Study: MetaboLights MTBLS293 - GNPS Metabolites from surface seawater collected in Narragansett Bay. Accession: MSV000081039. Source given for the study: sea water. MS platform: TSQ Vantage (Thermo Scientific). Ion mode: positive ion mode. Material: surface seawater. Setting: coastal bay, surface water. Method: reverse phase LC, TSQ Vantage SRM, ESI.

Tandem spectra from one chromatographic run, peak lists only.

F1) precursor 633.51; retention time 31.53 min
strong (>30%): 321.108 377.217 497.011 573.396
medium (5-30%): 195.053 212.109 337.245 435.423 442.259 466.271 467.434 483.124 491.308 507.479 513.749 516.620 521.126 526.895 545.238 551.195 561.372 565.128 567.438 575.569 587.196 604.370 614.921 615.500

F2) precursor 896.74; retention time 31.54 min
strong (>30%): 319.208 613.477 639.437
weak (<5%): 357.845 591.570 594.540 599.588 614.317 828.393 837.544 846.538

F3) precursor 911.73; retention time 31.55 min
strong (>30%): 613.505 614.595 655.477
medium (5-30%): 615.529 626.178 626.779 628.454 653.217 654.600 761.161 767.742 842.980 843.507 865.012
weak (<5%): 563.251 805.172

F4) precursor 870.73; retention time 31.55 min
strong (>30%): 319.294 613.427
medium (5-30%): 460.325 611.635 614.190 614.744 698.844
weak (<5%): 318.057 549.591 560.057 573.368 582.424 588.511 598.880 690.118 718.885 734.739 810.885 826.175 834.177

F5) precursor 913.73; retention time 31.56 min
strong (>30%): 913.727
medium (5-30%): 614.031 616.504 656.428
weak (<5%): 319.289 436.948 543.980 614.585 615.085 615.617 625.532 628.737 639.330 640.747 641.289 653.654 655.091 655.690 675.119 681.360 708.889 771.733 777.975 793.781 794.484 797.711 801.111 824.997

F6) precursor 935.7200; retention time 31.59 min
strong (>30%): 731.157 815.556 832.357 875.051 875.665 916.826
medium (5-30%): 319.066 418.862 637.412 638.573 653.280 653.868 654.512 663.697 695.452 798.750 888.448 899.364 907.630

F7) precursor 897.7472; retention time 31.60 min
strong (>30%): 319.339 613.449 615.490 641.500
medium (5-30%): 321.280 640.447 642.430
weak (<5%): 577.544 599.459 614.425 616.322 852.430

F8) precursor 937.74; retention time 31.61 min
strong (>30%): 637.543 639.566 640.244 640.776 654.426 877.505 918.847
medium (5-30%): 638.503 653.644 655.430 656.565 695.615 758.352 864.572 901.315 913.603

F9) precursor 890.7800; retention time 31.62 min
strong (>30%): 476.167 553.634 718.412 832.358 850.827 872.307 873.648
medium (5-30%): 604.695 682.365 746.295 753.945 796.250 821.528 822.288 830.144 846.333
weak (<5%): 362.417

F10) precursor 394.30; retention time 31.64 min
strong (>30%): 281.264 282.301 312.260 376.252
medium (5-30%): 189.216 209.905 213.064 227.002 235.975 239.952 259.116 260.232 284.872 286.871 313.022 322.886 326.124 327.397 335.280 335.985 338.251 339.240 349.072 352.115 358.242 379.283 380.151
weak (<5%): 377.276

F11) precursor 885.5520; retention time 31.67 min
strong (>30%): 631.363 657.278
medium (5-30%): 629.447 658.438 723.487
weak (<5%): 405.365 469.402 495.300

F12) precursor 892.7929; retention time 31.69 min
strong (>30%): 585.195 601.530 875.341
medium (5-30%): 280.287 552.009 742.447 756.622 832.109 857.369

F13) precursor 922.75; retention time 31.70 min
strong (>30%): 639.626
medium (5-30%): 319.264 398.075 501.215 582.875 603.306 637.640 639.022 702.199 718.429 764.646 785.796 854.680 862.802
weak (<5%): 572.444 623.561 640.537 641.414 719.039 770.426 786.826 788.364 802.704 806.502

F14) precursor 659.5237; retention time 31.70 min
strong (>30%): 319.178 321.255 375.311 377.391 539.782 590.959 642.290
medium (5-30%): 331.363 343.752 433.310 454.854 463.064 486.445 497.164 506.285 523.306 543.313 553.156 555.064 579.956 581.236 587.993 591.701 601.256 603.741 613.513 631.395 641.106

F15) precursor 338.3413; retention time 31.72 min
strong (>30%): 256.238 303.313 321.316
medium (5-30%): 149.089 163.045 170.099 184.038 226.116 240.176 254.089 268.149
weak (<5%): 108.946 123.035 124.980 135.082 137.169 156.097 167.013 177.217 191.125 194.981 198.201 205.245 212.148 251.278 279.311 282.183 320.679

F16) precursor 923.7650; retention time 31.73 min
strong (>30%): 639.398 641.430
medium (5-30%): 319.188 321.286
weak (<5%): 585.399 605.532 627.562 640.185 667.475 864.389 878.601

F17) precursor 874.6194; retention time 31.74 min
strong (>30%): 592.696 715.436 738.501 790.185 815.494 822.335
medium (5-30%): 336.063 476.785 497.250 502.425 534.885 541.252 564.618 574.994 577.468 590.450 618.503 625.178 659.287 706.701 806.954 807.551 816.915 817.743
weak (<5%): 484.917

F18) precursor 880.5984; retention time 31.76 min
strong (>30%): 521.405 577.842 743.595 812.441 818.703 819.607 820.263
medium (5-30%): 437.732 546.508 578.699 597.352 606.593 618.333 623.557 640.284 711.841 759.367 764.475 833.757 861.674 863.037

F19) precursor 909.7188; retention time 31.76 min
strong (>30%): 613.470 653.459
medium (5-30%): 341.140 430.976 554.359 614.671 625.440 627.549 654.605
weak (<5%): 273.337 319.340 360.759 591.583 611.636 612.895 629.305 635.739 652.701 655.516 756.363 759.611 792.119 842.630 850.651

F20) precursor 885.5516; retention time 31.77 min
strong (>30%): 657.306 658.347
medium (5-30%): 496.332 631.443 632.363 724.632
weak (<5%): 470.426 495.198 659.182 723.328 750.520

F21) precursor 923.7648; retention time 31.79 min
strong (>30%): 319.264 640.519 641.612 642.509
medium (5-30%): 320.209 321.186 626.653 638.567 639.522 643.690 669.427 688.721 744.750 747.387 788.457 789.485 865.373
weak (<5%): 405.310 577.446 578.331 603.839 628.546 670.232 809.320 812.473 853.741 868.592 907.596

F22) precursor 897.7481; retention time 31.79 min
strong (>30%): 321.183 614.517 616.538 641.594 642.487
medium (5-30%): 319.321 322.220 323.135 600.531 601.673 612.741 613.539 615.517 617.344 643.618 831.440 839.562
weak (<5%): 320.281 577.081 602.655 626.553 677.201 700.423 814.470 829.552 838.950 841.594

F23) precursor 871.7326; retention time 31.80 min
strong (>30%): 615.460
medium (5-30%): 321.336 616.622
weak (<5%): 551.590 576.239 614.369 759.407 764.570 812.604 826.400 830.323 854.618

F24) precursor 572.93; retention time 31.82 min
strong (>30%): 316.858 318.854
medium (5-30%): 317.942
weak (<5%): 193.213 212.250 252.313 341.270 405.796 436.716 512.493 537.252 544.442

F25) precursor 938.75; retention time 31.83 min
strong (>30%): 639.523 641.446 653.475 655.503
medium (5-30%): 333.203 613.452 654.656 818.490
weak (<5%): 538.827 645.266 667.474 684.722 878.489 879.994 891.666

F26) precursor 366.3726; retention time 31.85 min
strong (>30%): 284.285
medium (5-30%): 285.331

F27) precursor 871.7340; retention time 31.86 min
strong (>30%): 616.434
medium (5-30%): 321.320 322.243 545.531 588.655 601.682 615.421 617.166 736.781 813.646 827.233 829.622
weak (<5%): 475.170 518.665 590.447 693.381 737.757 785.201 853.619 855.951

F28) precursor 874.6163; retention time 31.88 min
strong (>30%): 874.610
medium (5-30%): 615.510 616.669 617.596
weak (<5%): 321.328 322.981 400.656 418.905 477.655 534.709 567.032 577.543 591.359 658.420 698.952 713.532 727.950 737.830 745.588 766.334 780.141 805.666 818.743 828.500 835.255 857.514

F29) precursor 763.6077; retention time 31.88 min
strong (>30%): 393.303 694.903 703.401 705.266
medium (5-30%): 222.953 227.153 395.152 446.896 456.166 465.366 466.738 491.402 513.541 518.666 542.849 594.070 604.500 636.547 643.184 646.805 648.558 655.282 656.487 656.999 678.397 681.783 745.254 746.218

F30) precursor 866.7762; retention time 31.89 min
strong (>30%): 593.894 630.352 798.115 806.507 848.631
medium (5-30%): 467.226 513.167 551.389 575.863 593.085 645.317 668.528 691.503 704.575 740.275 746.776 758.371 805.458 819.736 829.968 831.514

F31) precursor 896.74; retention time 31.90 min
strong (>30%): 319.233 613.402 639.462
medium (5-30%): 780.500
weak (<5%): 566.633 894.918

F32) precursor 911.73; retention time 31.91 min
strong (>30%): 614.564 657.295
medium (5-30%): 613.512 615.368 628.375 653.521 654.488 655.648
weak (<5%): 606.529 626.636 683.369 749.758 851.485 865.840 889.164

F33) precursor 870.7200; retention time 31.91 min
strong (>30%): 319.319 613.526
medium (5-30%): 644.487 660.036 734.883 802.471
weak (<5%): 293.276 318.695 551.444 573.624 574.511 587.040 591.641 615.133 629.579 631.412 642.648 776.561 788.253 805.648 811.568 817.079 832.346 869.088

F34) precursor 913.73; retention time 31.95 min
strong (>30%): 614.414 655.498 656.486 658.459
medium (5-30%): 322.319 336.389 344.830 613.522 615.570 616.500 640.678 657.481 659.286 739.355 792.726 844.857 853.626 866.984 895.666
weak (<5%): 321.204 489.037 617.734 777.047 838.869

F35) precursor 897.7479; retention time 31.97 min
strong (>30%): 613.464 615.426 641.481
medium (5-30%): 319.219 321.224 614.497 642.478
weak (<5%): 318.694 579.601 593.495 599.563 601.281 626.774 639.406 640.463 739.720 745.419 879.417

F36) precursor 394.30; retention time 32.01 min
strong (>30%): 281.206 282.117
medium (5-30%): 134.048 259.179 278.099 283.195 309.315 310.286 312.148 323.357 325.863 335.232 336.751 338.369 349.249 352.181 358.185 366.395 367.149 376.316
weak (<5%): 129.027 168.109 277.044 353.287 368.119

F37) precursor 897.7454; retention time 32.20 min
strong (>30%): 427.743 450.457 614.350 616.539 643.477

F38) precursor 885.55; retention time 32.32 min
strong (>30%): 601.646 613.667 627.350
medium (5-30%): 657.700

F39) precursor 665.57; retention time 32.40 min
strong (>30%): 515.775
weak (<5%): 546.667

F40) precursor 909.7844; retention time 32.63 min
strong (>30%): 605.471 625.377 628.743
medium (5-30%): 627.500

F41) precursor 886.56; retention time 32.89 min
strong (>30%): 631.528 657.320
medium (5-30%): 658.387
